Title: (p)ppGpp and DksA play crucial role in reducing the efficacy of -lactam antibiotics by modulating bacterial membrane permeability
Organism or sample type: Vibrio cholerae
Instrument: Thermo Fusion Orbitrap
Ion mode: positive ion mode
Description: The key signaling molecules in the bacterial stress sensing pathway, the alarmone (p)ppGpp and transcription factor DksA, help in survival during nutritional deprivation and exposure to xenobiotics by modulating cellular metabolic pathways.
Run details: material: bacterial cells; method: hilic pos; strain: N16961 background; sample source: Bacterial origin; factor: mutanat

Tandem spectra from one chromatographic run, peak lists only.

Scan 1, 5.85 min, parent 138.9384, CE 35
50.9718: 0.45
69.0338: 1.00
78.9523: 0.41
93.0452: 0.63
110.9776: 0.40
117.9235: 0.45

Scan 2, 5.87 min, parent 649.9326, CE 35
81.9615: 0.80
108.1356: 0.92
126.0557: 0.95
139.9457: 0.90
181.8433: 0.80
291.2049: 0.88
291.2440: 1.00
294.1889: 0.90
336.9641: 0.92
350.0235: 0.93
382.3593: 0.87
413.4808: 0.86
471.2736: 0.98
542.7438: 0.94
565.9166: 0.94
585.3322: 1.00

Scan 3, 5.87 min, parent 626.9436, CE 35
60.9503: 0.22
95.0409: 0.21
112.8963: 0.61
115.0580: 0.21
117.9996: 0.26
118.9427: 0.22
255.3149: 0.22
440.1360: 0.23
561.9190: 1.00
617.2028: 0.39

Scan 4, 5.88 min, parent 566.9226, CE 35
66.0489: 0.38
112.8961: 1.00
200.1892: 0.45
208.9101: 0.51
210.9059: 0.42
251.9996: 0.47
258.8245: 0.45
417.1157: 0.48

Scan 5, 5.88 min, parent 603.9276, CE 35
112.8964: 0.88
135.9903: 0.57
149.9607: 0.64
149.9923: 1.00
149.9999: 0.58
150.0073: 0.88
150.0139: 0.97
245.0203: 0.67
273.2603: 0.55
359.9921: 0.49
386.7032: 0.57

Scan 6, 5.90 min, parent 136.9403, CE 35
55.0127: 0.62
81.0703: 1.00
93.8820: 0.72

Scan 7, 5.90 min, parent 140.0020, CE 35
55.3313: 0.60
57.5303: 0.59
61.2780: 0.66
74.0475: 0.62
74.4682: 0.60
81.0450: 1.00
82.8934: 0.55
84.6187: 0.62
91.6917: 0.55
100.7639: 0.63
121.6748: 0.61

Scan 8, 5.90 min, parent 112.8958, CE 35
51.5252: 0.38
54.8457: 0.42
64.4767: 0.51
66.3763: 0.36
81.6805: 0.40
85.7043: 0.36
102.2052: 0.40
104.3690: 0.50
112.8963: 1.00

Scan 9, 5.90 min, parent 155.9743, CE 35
79.0543: 0.29
98.0290: 0.26
114.0917: 1.00
148.1550: 0.25

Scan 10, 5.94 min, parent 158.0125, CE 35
51.0565: 0.58
58.0654: 0.61
70.0654: 1.00
75.9644: 0.49
86.9511: 0.46
100.0083: 0.59
116.8574: 0.49
145.8251: 0.52

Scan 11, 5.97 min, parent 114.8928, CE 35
55.0545: 0.47
69.0701: 0.63
79.0545: 1.00
96.0810: 0.62
109.0942: 0.29

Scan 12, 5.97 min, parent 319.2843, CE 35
52.0186: 0.62
59.0494: 0.69
71.0859: 0.52
74.0603: 1.00
177.0870: 0.90
219.2637: 0.59
243.0488: 0.60
301.1807: 0.48

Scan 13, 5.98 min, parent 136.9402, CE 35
81.0703: 0.88
101.9915: 0.67
119.0355: 1.00

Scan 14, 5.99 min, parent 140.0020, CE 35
55.9401: 0.16
69.0339: 0.18
81.0453: 1.00
122.0717: 0.30

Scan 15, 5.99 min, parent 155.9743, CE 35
51.0453: 0.29
56.3732: 0.31
59.0606: 0.32
62.4875: 0.33
65.2502: 0.31
78.6479: 0.31
87.1674: 0.32
87.2822: 0.31
104.5160: 0.32
114.0917: 1.00
146.7900: 0.29

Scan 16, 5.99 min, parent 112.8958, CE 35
50.3519: 0.86
66.6035: 0.90
74.1608: 0.88
95.0242: 1.00
100.5701: 0.97

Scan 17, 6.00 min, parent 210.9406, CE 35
59.0495: 1.00
60.0527: 0.12
71.0937: 0.11
188.9841: 0.11

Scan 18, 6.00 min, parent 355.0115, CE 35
53.0706: 0.11
86.8836: 0.10
99.8931: 0.13
130.0505: 0.20
143.0823: 0.19
160.0610: 0.27
177.0334: 0.13
179.0491: 0.16
201.0873: 0.21
235.0217: 0.23
247.0929: 0.17
249.2248: 0.12
265.0181: 0.20
270.8020: 0.10
285.2749: 0.11
294.9922: 0.28
309.0069: 0.25
355.0129: 1.00

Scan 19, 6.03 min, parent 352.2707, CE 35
59.9990: 0.18
67.9484: 0.17
100.0760: 0.16
121.0856: 0.15
352.2719: 1.00

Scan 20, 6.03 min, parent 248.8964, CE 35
51.9240: 0.29
66.9283: 0.33
72.0810: 0.37
73.0845: 0.42
94.9299: 1.00
117.9261: 0.35
176.0315: 0.39

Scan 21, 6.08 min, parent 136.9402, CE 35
65.9591: 0.56
67.9388: 0.51
75.0137: 0.53
81.0702: 0.77
92.0245: 0.77
119.0357: 1.00
125.1045: 0.60
132.0834: 0.64

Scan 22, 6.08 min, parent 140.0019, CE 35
55.7967: 0.95
57.2466: 1.00
61.5437: 0.86
62.1508: 0.89
65.9936: 0.82
69.2169: 0.96
84.6363: 0.95
95.8883: 1.00
102.3842: 0.83

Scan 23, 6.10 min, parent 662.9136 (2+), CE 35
70.0656: 0.03
84.0813: 0.06
86.0969: 0.33
129.1029: 0.08
187.0721: 0.04
199.1814: 0.13
227.1762: 0.07
244.1660: 0.03
258.1093: 0.05
300.1562: 0.03
301.1884: 0.05
371.1938: 0.02
515.3218: 0.03
549.8315: 0.03
606.3777: 0.03
614.3889: 0.03
662.9166: 1.00
742.4857: 0.03

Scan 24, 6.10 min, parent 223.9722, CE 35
51.0690: 0.47
53.5352: 0.47
65.3244: 0.43
91.4382: 0.44
95.1834: 0.51
108.6325: 0.48
115.8106: 0.66
129.3186: 0.49
129.7159: 0.49
159.6418: 0.42
173.5459: 1.00
208.5053: 0.50

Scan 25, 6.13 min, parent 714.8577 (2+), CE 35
72.0812: 0.39
84.0446: 0.12
87.0556: 0.05
97.0291: 0.17
129.1026: 0.05
130.0504: 0.13
148.0611: 0.34
157.0978: 0.05
173.5364: 0.07
257.1619: 0.06
274.1884: 0.19
405.0109: 0.06
444.2950: 0.34
445.2963: 0.05
543.3651: 0.06
656.3210: 0.06
657.4078: 0.06
714.8598: 1.00

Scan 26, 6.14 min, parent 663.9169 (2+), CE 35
84.0811: 0.14
86.0969: 0.58
87.1001: 0.07
129.1030: 0.15
187.0720: 0.07
199.1814: 0.22
200.1844: 0.06
227.1763: 0.06
258.1086: 0.06
301.1892: 0.07
316.2768: 0.04
371.1939: 0.04
439.2036: 0.05
550.8346: 0.05
561.9164: 0.04
614.3904: 0.05
663.9196: 1.00
742.4839: 0.04

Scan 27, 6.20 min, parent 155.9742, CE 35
55.1905: 0.22
56.1469: 0.26
61.1159: 0.25
79.1696: 0.26
110.0718: 0.68
114.0917: 1.00

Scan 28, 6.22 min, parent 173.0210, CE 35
70.0656: 0.48
98.9847: 1.00

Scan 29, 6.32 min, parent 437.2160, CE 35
100.0757: 0.14
115.9992: 0.11
186.1426: 0.11
264.1121: 0.26
283.2141: 0.62
327.1935: 0.12
338.9478: 0.22
345.1697: 0.28
437.2174: 1.00

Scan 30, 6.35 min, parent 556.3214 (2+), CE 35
70.0656: 0.09
84.0813: 0.06
86.0970: 0.30
116.0712: 0.21
129.1029: 0.11
142.1233: 0.05
187.1083: 0.03
187.1447: 0.07
197.1293: 0.10
203.1032: 0.03
215.1399: 0.06
226.1559: 0.07
231.0984: 0.05
326.1722: 0.05
498.7915: 0.03
540.3167: 0.09
556.3242: 1.00
655.3806: 0.03

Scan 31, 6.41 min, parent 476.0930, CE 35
62.0604: 0.34
173.0213: 0.04
198.0532: 0.31
216.0640: 1.00

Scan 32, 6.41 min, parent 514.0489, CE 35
210.9778: 0.07
254.0200: 1.00
298.9940: 0.08

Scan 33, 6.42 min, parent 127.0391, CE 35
53.0536: 0.37
53.0698: 0.43
74.9409: 0.40
81.0450: 0.60
81.9034: 0.44
84.0811: 1.00
105.9223: 0.40

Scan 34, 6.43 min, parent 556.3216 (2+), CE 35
70.0653: 0.11
84.0809: 0.04
86.0970: 0.24
108.4264: 0.03
116.0712: 0.20
129.1026: 0.11
142.1232: 0.04
187.1444: 0.07
197.1288: 0.09
215.1396: 0.06
226.1558: 0.09
315.6453: 0.03
326.1724: 0.08
498.7906: 0.06
540.3157: 0.09
556.3243: 1.00
655.3807: 0.07
698.2101: 0.03

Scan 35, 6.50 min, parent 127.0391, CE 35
51.2780: 0.45
52.0366: 0.43
56.0917: 0.43
57.3047: 0.43
71.7394: 0.48
84.0810: 1.00
115.5518: 0.55

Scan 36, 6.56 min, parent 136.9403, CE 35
110.0349: 0.98
119.0353: 1.00
129.9459: 0.75

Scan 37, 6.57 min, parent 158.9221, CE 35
51.2789: 0.89
55.5822: 0.80
62.4593: 0.84
65.2875: 0.79
74.2872: 0.81
76.7290: 1.00
78.6145: 0.87
84.1636: 0.89
95.4814: 0.81
96.6587: 0.94
97.0907: 0.86
114.3219: 0.96

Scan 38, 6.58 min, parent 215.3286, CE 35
72.0448: 0.06
100.0763: 1.00

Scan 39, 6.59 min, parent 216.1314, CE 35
72.0449: 0.04
100.0763: 1.00

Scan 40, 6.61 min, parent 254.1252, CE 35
50.9025: 0.20
167.0005: 0.21
195.1134: 1.00
223.9369: 0.23
254.1275: 0.42

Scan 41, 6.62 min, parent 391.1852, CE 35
82.9706: 0.26
128.0711: 0.63
149.0237: 1.00
189.9051: 0.22
210.0650: 0.21
212.8528: 0.29
268.1648: 0.24
301.3772: 0.22
318.7130: 0.23

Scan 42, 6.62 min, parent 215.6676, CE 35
72.0449: 0.05
100.0763: 1.00

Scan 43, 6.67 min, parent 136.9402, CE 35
53.9371: 0.74
81.0701: 1.00
103.9973: 0.75
122.9774: 0.75

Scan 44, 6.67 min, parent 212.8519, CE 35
82.9664: 0.25
154.8672: 0.23
195.0882: 0.26
212.8526: 1.00

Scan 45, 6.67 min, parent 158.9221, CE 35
55.9263: 0.80
77.3490: 0.66
82.9395: 0.75
111.3663: 1.00
134.3702: 0.78

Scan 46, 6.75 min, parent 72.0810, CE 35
61.4016: 0.06
72.0812: 1.00

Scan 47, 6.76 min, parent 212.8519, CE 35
50.9023: 0.18
51.0356: 0.23
94.9300: 0.26
109.0696: 0.25
149.8803: 0.23
159.1642: 0.21
212.8528: 1.00

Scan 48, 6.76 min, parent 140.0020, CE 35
54.6203: 0.89
55.8685: 0.83
73.2978: 0.80
80.6294: 0.97
82.8768: 0.85
82.9679: 0.92
97.7608: 0.92
98.9845: 1.00
100.6273: 0.86
106.8008: 0.96
121.8278: 0.95

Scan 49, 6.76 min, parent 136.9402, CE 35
70.0653: 0.63
81.0703: 1.00
120.1030: 0.68

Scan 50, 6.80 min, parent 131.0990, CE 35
60.0448: 0.08
72.0448: 0.10
72.0814: 1.00
114.0920: 0.80

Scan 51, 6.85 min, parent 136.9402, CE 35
119.0356: 1.00

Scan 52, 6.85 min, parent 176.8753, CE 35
53.0153: 0.35
69.9198: 0.28
130.0111: 0.31
134.8643: 0.31
176.8758: 1.00

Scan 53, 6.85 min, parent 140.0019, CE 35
65.5012: 0.92
65.7698: 0.88
83.0291: 1.00
94.0529: 0.87
103.3094: 0.97
104.5257: 0.98
126.1376: 1.00

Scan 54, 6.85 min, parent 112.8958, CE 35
60.0643: 0.84
72.0811: 1.00
110.9619: 0.68

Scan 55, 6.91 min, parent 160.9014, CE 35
59.8583: 1.00
64.6855: 0.93
65.4609: 0.91
134.6148: 0.88

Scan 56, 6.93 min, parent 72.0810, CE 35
57.5896: 0.04
72.0812: 1.00

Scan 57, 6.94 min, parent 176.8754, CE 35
52.5009: 0.26
53.8614: 0.26
53.8637: 0.27
56.7185: 0.27
60.3351: 0.29
61.3776: 0.25
69.5314: 0.25
71.8536: 0.28
101.6426: 0.25
102.3992: 0.29
127.6356: 0.28
136.6827: 0.24
139.8046: 0.30
164.3587: 0.26
165.6663: 0.31
173.5459: 0.57
176.8759: 1.00

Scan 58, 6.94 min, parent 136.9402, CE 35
59.9746: 0.62
79.0547: 0.64
81.0702: 1.00
94.0407: 0.62
105.9134: 0.59

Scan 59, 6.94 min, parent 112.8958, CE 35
72.0810: 1.00
84.9454: 0.50
91.9267: 0.50
98.0482: 0.47

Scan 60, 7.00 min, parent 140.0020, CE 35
55.5056: 0.86
72.8642: 0.96
74.1143: 0.79
96.6425: 1.00
109.7449: 0.94
112.0700: 0.86
118.5517: 0.82
125.6094: 0.80
132.8435: 0.90

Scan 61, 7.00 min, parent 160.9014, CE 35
124.0176: 0.13
149.9949: 0.23
150.0100: 0.17
154.0030: 0.15
160.9022: 1.00

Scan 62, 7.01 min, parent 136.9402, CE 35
100.1033: 0.93
101.1069: 1.00

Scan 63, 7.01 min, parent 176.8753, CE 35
50.5851: 0.01
57.5786: 0.01
64.9598: 0.01
67.2374: 0.01
68.6261: 0.01
76.1777: 0.01
83.7918: 0.01
96.6611: 0.01
118.6610: 0.01
133.5112: 0.01
141.2381: 0.01
145.4679: 0.01
152.2729: 0.01
171.8644: 0.01
176.8761: 1.00

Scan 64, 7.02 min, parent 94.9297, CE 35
53.0364: 0.07
53.9977: 0.06
54.0340: 0.07
65.9212: 0.06
80.9273: 0.06
88.0420: 0.08
94.9301: 1.00

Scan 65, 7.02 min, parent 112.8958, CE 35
69.4399: 0.39
72.0812: 0.48
95.4027: 0.36
108.1932: 0.40
112.8960: 1.00

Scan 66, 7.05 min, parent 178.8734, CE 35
82.0727: 0.02
103.0214: 0.02
121.1422: 0.02
178.8740: 1.00

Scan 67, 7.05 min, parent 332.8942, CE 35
136.9410: 1.00
234.9181: 0.04

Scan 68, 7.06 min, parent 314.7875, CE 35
176.8760: 1.00
178.8742: 0.07

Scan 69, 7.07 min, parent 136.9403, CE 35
51.0480: 0.35
136.9406: 1.00

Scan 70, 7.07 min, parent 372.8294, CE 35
176.8761: 1.00

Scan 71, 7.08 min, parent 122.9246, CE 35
51.1810: 0.91
57.1242: 0.79
58.8834: 1.00
82.5257: 0.84

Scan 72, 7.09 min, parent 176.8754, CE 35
176.8761: 1.00

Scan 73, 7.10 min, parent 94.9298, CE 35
69.9161: 0.03
72.0171: 0.03
94.9301: 1.00

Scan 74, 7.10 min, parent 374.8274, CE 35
176.8761: 1.00
178.8741: 0.46
